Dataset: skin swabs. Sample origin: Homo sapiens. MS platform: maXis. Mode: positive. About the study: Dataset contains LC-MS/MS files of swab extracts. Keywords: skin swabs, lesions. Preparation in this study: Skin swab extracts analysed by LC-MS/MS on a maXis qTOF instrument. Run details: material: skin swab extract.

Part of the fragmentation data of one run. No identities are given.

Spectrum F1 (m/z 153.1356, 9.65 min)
#m/e;RelativeIntensity [%]
138.951;100

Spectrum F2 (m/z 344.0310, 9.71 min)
#m/e;RelativeIntensity [%]
228.120;100
226.107;24
158.960;23
314.213;21
342.281;20
228.092;19
168.917;17
228.160;16
247.157;13
229.281;13
265.077;12
282.075;11
304.913;6

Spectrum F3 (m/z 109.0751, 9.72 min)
#m/e;RelativeIntensity [%]
109.079;100
91.549;4

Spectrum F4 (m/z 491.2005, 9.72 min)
#m/e;RelativeIntensity [%]
286.079;100
228.122;75
288.076;38
286.107;25
225.133;21
303.926;21
349.906;20
318.799;19
386.977;18
287.790;16
129.052;15
258.142;14
204.911;14
430.007;13
488.363;13
183.209;12
287.080;12
322.981;12
246.869;11
451.784;11
251.181;11
447.052;10
457.228;9
288.784;8
369.267;8
141.169;8
247.068;6
488.556;6

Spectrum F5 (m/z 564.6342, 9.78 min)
#m/e;RelativeIntensity [%]
564.640;100
228.122;19
282.277;9
491.167;7
327.333;6
307.973;6
465.113;6
321.998;6
562.527;5
312.363;5
447.251;5
527.392;5
396.868;5
361.052;5
297.865;5
357.005;5
520.885;5
561.392;5
304.023;4
330.849;4
385.064;4
382.156;4
416.840;4
522.775;4
370.074;3
561.363;3
497.988;3
309.319;3

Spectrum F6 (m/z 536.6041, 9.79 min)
#m/e;RelativeIntensity [%]
536.609;100
471.800;15
228.130;11
255.126;10
282.275;10
246.805;8
242.795;8
318.791;7
273.793;7
408.790;7
123.953;7
282.309;6
477.339;6
533.400;6
363.847;6
534.573;6
359.146;5
419.086;5
229.127;5
512.823;5
512.985;5
336.803;4
276.072;4
371.158;4
472.794;4
314.765;4
274.799;4
274.838;4

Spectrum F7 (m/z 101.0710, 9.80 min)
#m/e;RelativeIntensity [%]
101.072;100
101.034;15
100.509;8

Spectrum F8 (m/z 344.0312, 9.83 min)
#m/e;RelativeIntensity [%]
228.120;100
232.248;14
192.042;11
221.885;6
280.899;6
276.197;5
297.884;5
256.821;4
153.941;4
342.276;3

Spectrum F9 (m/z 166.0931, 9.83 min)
#m/e;RelativeIntensity [%]
160.957;100

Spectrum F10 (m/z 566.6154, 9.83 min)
#m/e;RelativeIntensity [%]
564.644;100
566.618;82
228.120;10
282.278;9
277.038;8
438.954;8
564.706;8
281.272;7
473.801;7
478.060;7
551.525;6
563.652;6
264.271;5
282.992;5
398.982;5
413.744;5
310.029;5
563.387;5
298.350;5
525.393;5
363.193;4
107.967;4
294.213;4
310.309;4
315.014;4
528.831;4
346.027;4
505.724;4

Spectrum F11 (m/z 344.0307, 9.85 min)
#m/e;RelativeIntensity [%]
228.120;100
226.222;18
229.126;12
162.906;11
211.041;10
275.118;8
302.904;7
145.063;7
215.140;7
226.091;6
208.007;5
342.269;5
320.905;5
287.987;4
266.032;3

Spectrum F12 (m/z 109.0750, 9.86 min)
#m/e;RelativeIntensity [%]
109.074;100
108.080;4
